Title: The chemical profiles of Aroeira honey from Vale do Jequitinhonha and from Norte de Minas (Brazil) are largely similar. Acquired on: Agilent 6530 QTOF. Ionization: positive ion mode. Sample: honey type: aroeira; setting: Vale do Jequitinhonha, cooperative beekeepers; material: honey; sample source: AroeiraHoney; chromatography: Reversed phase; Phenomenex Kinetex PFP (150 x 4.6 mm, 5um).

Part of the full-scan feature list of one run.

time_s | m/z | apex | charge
652 | 278.082 | 1.2e3 | -
652 | 372.218 | 1.1e3 | -
652 | 305.154 | 9.9e2 | -
652 | 277.097 | 9.7e2 | -
653 | 265.106 | 1.3e3 | -
653 | 282.124 | 1.1e3 | -
653 | 348.125 | 1.0e3 | -
653 | 352.210 | 1.0e3 | -
653 | 400.214 | 9.8e2 | -
653 | 241.140 | 9.7e2 | -
653 | 268.115 | 1.4e3 | -
653 | 279.159 | 1.3e3 | -
653 | 136.112 | 1.2e3 | -
653 | 127.072 | 1.0e3 | -
654 | 275.140 | 1.6e3 | -
654 | 117.111 | 1.3e3 | -
654 | 339.137 | 9.8e2 | -
654 | 439.186 | 3.4e3 | -
654 | 175.007 | 3.3e3 | -
654 | 365.117 | 2.7e3 | -
654 | 150.128 | 1.7e3 | -
654 | 261.046 | 1.1e3 | -
654 | 283.117 | 9.6e2 | -
655 | 521.272 | 3.2e3 | 1
655 | 440.187 | 1.7e3 | -
655 | 195.099 | 1.5e3 | -
655 | 253.104 | 1.4e3 | -
655 | 200.059 | 1.2e3 | -
655 | 325.212 | 1.1e3 | -
655 | 381.144 | 3.1e3 | -
655 | 363.170 | 1.5e3 | -
655 | 257.068 | 1.3e3 | -
655 | 125.096 | 1.2e3 | -
655 | 111.090 | 1.0e3 | -
656 | 167.106 | 1.6e3 | -
656 | 504.299 | 1.2e3 | -
656 | 347.204 | 3.4e3 | -
656 | 427.100 | 2.3e3 | -
656 | 186.148 | 1.4e3 | -
656 | 217.047 | 1.4e3 | -
656 | 369.151 | 1.4e3 | -
656 | 239.093 | 1.2e3 | -
657 | 318.164 | 1.9e3 | -
657 | 217.105 | 1.3e3 | -
657 | 162.113 | 1.2e3 | -
657 | 143.061 | 1.1e3 | -
657 | 399.146 | 1.0e3 | -
658 | 294.129 | 1.3e3 | -
658 | 203.105 | 1.6e3 | -
658 | 149.095 | 1.3e3 | -
658 | 282.115 | 1.3e3 | -
658 | 159.080 | 1.2e3 | -
658 | 382.147 | 1.2e3 | -
658 | 409.088 | 1.2e3 | -
658 | 257.101 | 1.2e3 | -
658 | 151.077 | 1.1e3 | -
658 | 326.146 | 9.8e2 | -
659 | 325.102 | 3.3e3 | 1
659 | 293.129 | 3.0e3 | -
659 | 273.171 | 2.7e3 | -
659 | 245.117 | 1.9e3 | -
659 | 360.112 | 1.6e3 | -
659 | 227.111 | 1.1e3 | -
659 | 177.094 | 1.1e3 | -
659 | 315.157 | 1.9e3 | -
659 | 233.119 | 1.9e3 | -
659 | 205.085 | 1.7e3 | -
659 | 353.158 | 1.6e3 | -
659 | 376.081 | 1.5e3 | -
659 | 344.134 | 1.5e3 | -
659 | 239.088 | 1.4e3 | -
659 | 198.124 | 1.2e3 | -
659 | 161.096 | 1.2e3 | -
659 | 111.085 | 1.1e3 | -
659 | 234.149 | 1.1e3 | -
660 | 273.168 | 2.3e3 | -
660 | 329.171 | 2.1e3 | -
660 | 120.907 | 1.2e3 | -
660 | 119.086 | 1.1e3 | -
660 | 175.114 | 1.0e3 | -
660 | 289.128 | 1.0e3 | -
660 | 147.082 | 9.8e2 | -
660 | 317.156 | 2.2e3 | -
660 | 267.111 | 2.1e3 | -
660 | 256.108 | 2.0e3 | -
660 | 283.111 | 1.4e3 | -
660 | 306.134 | 1.1e3 | -
661 | 187.086 | 2.0e3 | -
661 | 475.324 | 1.5e3 | -
661 | 265.024 | 1.3e3 | -
661 | 453.344 | 9.7e2 | -
661 | 247.130 | 3.1e3 | -
661 | 281.138 | 1.6e3 | -
661 | 275.114 | 1.5e3 | -
661 | 163.073 | 9.9e2 | -
662 | 355.173 | 4.0e3 | 1
662 | 321.131 | 2.9e3 | 1
662 | 281.134 | 1.8e3 | -
662 | 348.121 | 1.0e3 | -
662 | 144.044 | 2.2e3 | -
662 | 188.071 | 1.3e3 | -
663 | 299.108 | 1.2e3 | -
663 | 217.107 | 1.1e3 | -
663 | 347.084 | 4.3e3 | 1
663 | 111.090 | 1.4e3 | -
663 | 376.129 | 1.1e3 | -
664 | 227.118 | 1.8e3 | -
664 | 317.119 | 1.2e3 | -
664 | 353.303 | 1.0e3 | -
664 | 425.213 | 9.7e2 | -
664 | 323.138 | 4.1e3 | 1
664 | 344.150 | 2.1e3 | -
664 | 150.128 | 1.6e3 | -
664 | 185.070 | 1.0e3 | -
664 | 327.139 | 1.0e3 | -
664 | 179.070 | 1.0e3 | -
664 | 170.097 | 1.0e3 | -
665 | 160.076 | 1.2e3 | -
665 | 453.166 | 1.1e3 | -
665 | 122.131 | 1.1e3 | -
665 | 265.021 | 9.9e2 | -
665 | 350.105 | 9.6e2 | -
666 | 365.111 | 3.4e3 | -
666 | 102.128 | 2.5e3 | -
666 | 446.795 | 1.1e3 | -
666 | 387.095 | 3.1e3 | -
666 | 228.065 | 1.8e3 | -
666 | 146.060 | 1.7e3 | -
666 | 471.179 | 1.7e3 | -
666 | 347.166 | 1.1e3 | -
667 | 345.152 | 1.8e3 | -
667 | 243.941 | 9.6e2 | -
667 | 121.064 | 3.0e3 | -
667 | 521.271 | 1.7e3 | -
667 | 137.097 | 1.1e3 | -
667 | 114.951 | 9.6e2 | -
668 | 285.130 | 2.2e3 | -
668 | 203.079 | 1.1e3 | -
668 | 116.932 | 1.1e3 | -
668 | 263.129 | 9.7e2 | -
668 | 201.079 | 1.7e3 | -
669 | 241.944 | 2.5e3 | -
669 | 217.051 | 1.8e3 | -
669 | 370.149 | 1.2e3 | -
669 | 143.061 | 1.1e3 | -
669 | 421.206 | 1.0e3 | -
669 | 247.086 | 2.4e3 | -
669 | 148.039 | 1.2e3 | -
669 | 279.159 | 1.2e3 | -
669 | 111.086 | 1.1e3 | -
669 | 162.055 | 1.1e3 | -
669 | 223.064 | 1.0e3 | -
670 | 120.044 | 1.6e3 | -
670 | 393.189 | 1.1e3 | -
670 | 105.070 | 3.8e3 | -
670 | 657.366 | 3.2e3 | 1
670 | 340.180 | 2.8e3 | -
670 | 109.074 | 1.7e3 | -
670 | 444.243 | 1.1e3 | -
670 | 133.047 | 1.1e3 | -
671 | 553.282 | 4.1e3 | 1
671 | 362.217 | 4.0e3 | 1
671 | 267.114 | 2.8e3 | -
671 | 169.122 | 1.3e3 | -
671 | 158.059 | 1.3e3 | -
671 | 348.160 | 1.2e3 | -
671 | 151.111 | 3.3e3 | -
671 | 415.127 | 2.2e3 | -
671 | 340.175 | 2.2e3 | -
671 | 287.146 | 1.6e3 | -
671 | 133.100 | 1.4e3 | -
671 | 331.109 | 1.2e3 | -
671 | 376.230 | 1.2e3 | -
671 | 548.327 | 1.1e3 | -
671 | 207.031 | 1.1e3 | -
671 | 393.183 | 1.1e3 | -
672 | 123.117 | 2.7e3 | -
672 | 153.091 | 1.5e3 | -
672 | 179.068 | 1.3e3 | -
672 | 517.227 | 1.3e3 | -
672 | 331.174 | 1.2e3 | -
672 | 248.092 | 2.2e3 | -
672 | 445.178 | 1.8e3 | -
672 | 305.063 | 1.4e3 | -
672 | 347.167 | 1.3e3 | -
673 | 459.162 | 2.5e3 | 1
673 | 251.088 | 2.2e3 | -
673 | 165.091 | 2.0e3 | -
673 | 149.059 | 1.9e3 | -
673 | 348.087 | 1.5e3 | -
673 | 159.083 | 1.1e3 | -
673 | 387.162 | 3.2e3 | -
673 | 365.106 | 1.3e3 | -
673 | 371.126 | 1.2e3 | -
673 | 459.221 | 1.1e3 | -
673 | 104.107 | 1.0e3 | -
674 | 483.175 | 4.1e3 | -
674 | 160.991 | 3.3e3 | -
674 | 312.122 | 3.1e3 | -
674 | 371.165 | 2.3e3 | -
